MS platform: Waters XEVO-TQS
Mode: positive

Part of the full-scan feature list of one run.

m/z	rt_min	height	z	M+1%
240.202	2.93	2.4e7	-	-
303.644	2.99	3.1e7	-	-
240.266	3.01	2.3e7	-	-
487.749	3.03	2.2e7	-	-
832.498	3.07	2.4e7	-	-
833.650	3.12	2.2e7	-	-
686.499	3.18	2.4e7	-	-
834.034	3.27	2.5e7	-	-
113.055	3.37	2.8e7	-	-
113.119	3.39	2.7e7	-	-
112.543	3.41	2.5e7	-	-
112.799	3.43	3.0e7	-	-
112.735	3.43	2.7e7	-	-
609.433	3.43	2.7e7	-	-
112.607	3.43	2.6e7	-	-
833.202	3.48	2.6e7	-	-
112.927	3.50	2.8e7	-	-
585.301	3.52	3.1e7	-	-
112.991	3.52	2.8e7	-	-
409.525	3.56	3.1e7	-	-
112.863	3.56	2.8e7	-	-
585.109	3.58	3.2e7	-	-
536.461	3.58	3.0e7	-	-
536.269	3.60	4.9e7	-	-
536.397	3.60	3.5e7	-	-
686.371	3.60	3.4e7	-	-
832.882	3.60	3.3e7	-	-
832.562	3.60	3.0e7	-	-
536.909	3.60	2.9e7	-	-
536.845	3.60	2.9e7	-	-
535.821	3.62	5.5e7	-	-
536.077	3.62	5.4e7	-	-
536.141	3.62	5.1e7	-	-
535.757	3.62	5.1e7	-	-
535.693	3.62	4.7e7	-	-
612.377	3.62	4.1e7	-	-
612.441	3.62	3.5e7	-	-
408.693	3.62	3.1e7	-	-
536.653	3.62	2.8e7	-	-
535.949	3.64	5.4e7	-	-
536.205	3.64	5.3e7	-	-
536.333	3.64	4.0e7	-	-
535.565	3.64	3.6e7	-	-
612.505	3.64	3.4e7	-	-
362.666	3.64	3.3e7	-	-
536.525	3.64	3.0e7	-	-
536.973	3.64	3.0e7	-	-
536.781	3.64	2.9e7	-	-
536.589	3.64	2.8e7	-	-
537.037	3.66	3.1e7	-	-
240.138	3.66	2.8e7	-	-
536.013	3.67	5.5e7	-	-
535.629	3.67	4.5e7	-	-
734.312	3.67	3.8e7	-	-
759.403	3.67	3.1e7	-	-
759.467	3.67	3.0e7	-	-
537.101	3.67	3.0e7	-	-
751.018	3.69	6.0e7	-	-
750.954	3.69	5.9e7	-	-
751.146	3.69	5.9e7	-	-
751.082	3.69	5.2e7	-	-
750.890	3.69	5.2e7	-	-
751.210	3.69	4.8e7	-	-
759.339	3.69	3.6e7	-	-
686.435	3.69	3.2e7	-	-
738.089	3.73	3.7e7	-	-
737.065	3.75	6.5e7	-	-
736.809	3.75	6.2e7	-	-
736.937	3.75	6.2e7	-	-
736.745	3.75	6.1e7	-	-
737.193	3.75	5.9e7	-	-
736.617	3.75	5.8e7	-	-
737.257	3.75	5.2e7	-	-
737.321	3.75	4.6e7	-	-
737.961	3.75	4.1e7	-	-
738.025	3.75	3.8e7	-	-
738.153	3.75	3.8e7	-	-
737.769	3.75	3.7e7	-	-
737.833	3.75	3.7e7	-	-
737.705	3.75	3.7e7	-	-
737.641	3.75	3.5e7	-	-
736.873	3.77	6.7e7	-	-
737.001	3.77	6.4e7	-	-
737.129	3.77	6.3e7	-	-
736.680	3.77	5.9e7	-	-
737.385	3.77	4.1e7	-	-
736.553	3.77	4.0e7	-	-
714.982	3.83	1.3e8	-	-
714.854	3.83	1.3e8	-	-
715.046	3.83	1.3e8	-	-
715.110	3.83	1.3e8	-	-
714.662	3.83	1.3e8	-	-
714.918	3.83	1.3e8	-	-
714.790	3.83	1.3e8	-	-
714.598	3.85	1.3e8	-	-
715.174	3.85	1.3e8	-	-
715.238	3.85	1.3e8	-	-
714.726	3.85	1.3e8	-	-
714.534	3.87	1.3e8	-	-
714.406	3.87	8.7e7	-	-
716.710	3.87	4.2e7	-	-
716.838	3.87	4.1e7	-	-
393.137	3.87	3.7e7	-	-
716.902	3.87	3.7e7	-	-
393.265	3.87	3.2e7	-	-
393.201	3.87	3.2e7	-	-
393.009	3.87	3.1e7	-	-
392.945	3.87	3.1e7	-	-
392.881	3.87	2.9e7	-	-
715.366	3.88	1.3e8	-	-
715.302	3.88	1.3e8	-	-
715.494	3.88	1.3e8	-	-
715.430	3.88	1.3e8	-	-
714.470	3.88	1.3e8	-	-
715.558	3.88	1.3e8	-	-
715.942	3.88	1.3e8	-	-
715.814	3.88	1.3e8	-	-
715.686	3.88	1.3e8	-	-
715.622	3.88	1.3e8	-	-
715.750	3.88	1.3e8	-	-
716.070	3.88	1.3e8	-	-
715.878	3.88	1.2e8	-	-
716.006	3.88	1.2e8	-	-
716.134	3.88	1.1e8	-	-
716.198	3.88	1.1e8	-	-
716.262	3.88	9.2e7	-	-
716.326	3.88	8.3e7	-	-
716.390	3.88	7.1e7	-	-
716.454	3.88	5.1e7	-	-
716.518	3.88	4.7e7	-	-
714.342	3.88	4.5e7	-	-
716.582	3.88	4.4e7	-	-
716.646	3.88	3.8e7	-	-
716.774	3.88	3.6e7	-	-
717.094	3.88	3.2e7	-	-
393.073	3.88	3.1e7	-	-
393.393	3.88	2.7e7	-	-
717.030	3.90	3.2e7	-	-
513.801	4.00	2.8e7	-	-
832.562	4.00	2.6e7	-	-
833.074	4.04	2.8e7	-	-
832.754	4.06	3.0e7	-	-
833.010	4.06	2.8e7	-	-
714.598	4.09	1.3e8	-	-
334.692	4.11	3.3e7	-	-
833.138	4.11	2.9e7	-	-
832.818	4.13	2.8e7	-	-
737.961	4.17	5.3e7	-	-
738.153	4.17	5.1e7	-	-
737.705	4.17	5.0e7	-	-
738.217	4.17	4.8e7	-	-
737.513	4.17	4.3e7	-	-
832.690	4.17	3.0e7	-	-
750.954	4.23	2.8e7	-	-
714.918	4.25	1.3e8	-	-
737.577	4.25	4.9e7	-	-
409.397	4.25	3.1e7	-	-
750.890	4.25	2.9e7	-	-
738.281	4.28	4.1e7	-	-
737.129	4.30	7.7e7	-	-
736.937	4.30	7.6e7	-	-
737.065	4.30	7.5e7	-	-
737.001	4.30	7.5e7	-	-
737.193	4.30	7.2e7	-	-
736.809	4.30	7.1e7	-	-
736.680	4.30	6.8e7	-	-
736.873	4.30	6.6e7	-	-
736.745	4.30	6.5e7	-	-
737.257	4.30	6.3e7	-	-
736.617	4.30	6.0e7	-	-
737.897	4.30	5.9e7	-	-
738.025	4.30	5.8e7	-	-
737.769	4.30	5.7e7	-	-
737.321	4.30	5.7e7	-	-
737.833	4.30	5.6e7	-	-
738.089	4.30	5.6e7	-	-
737.641	4.30	4.9e7	-	-
736.553	4.30	4.8e7	-	-
737.385	4.30	4.7e7	-	-
738.345	4.30	4.3e7	-	-
737.449	4.30	4.3e7	-	-
712.550	4.32	3.3e7	-	-
736.488	4.34	3.4e7	-	-
694.564	4.36	3.4e7	-	-
734.312	4.46	3.2e7	-	-
832.306	4.53	2.8e7	-	-
833.842	4.57	2.6e7	-	-
536.205	4.59	2.6e7	-	-
832.562	4.59	2.6e7	-	-
536.269	4.61	2.4e7	-	-
833.842	4.68	2.5e7	-	-
833.970	4.72	2.4e7	-	-
712.550	4.82	2.3e7	-	-
832.370	4.82	2.3e7	-	-
736.745	4.84	2.6e7	-	-
757.483	4.84	2.6e7	-	-
535.693	4.84	2.6e7	-	-
240.330	4.91	2.3e7	-	-
303.644	5.01	2.4e7	-	-
834.034	5.01	2.4e7	-	-
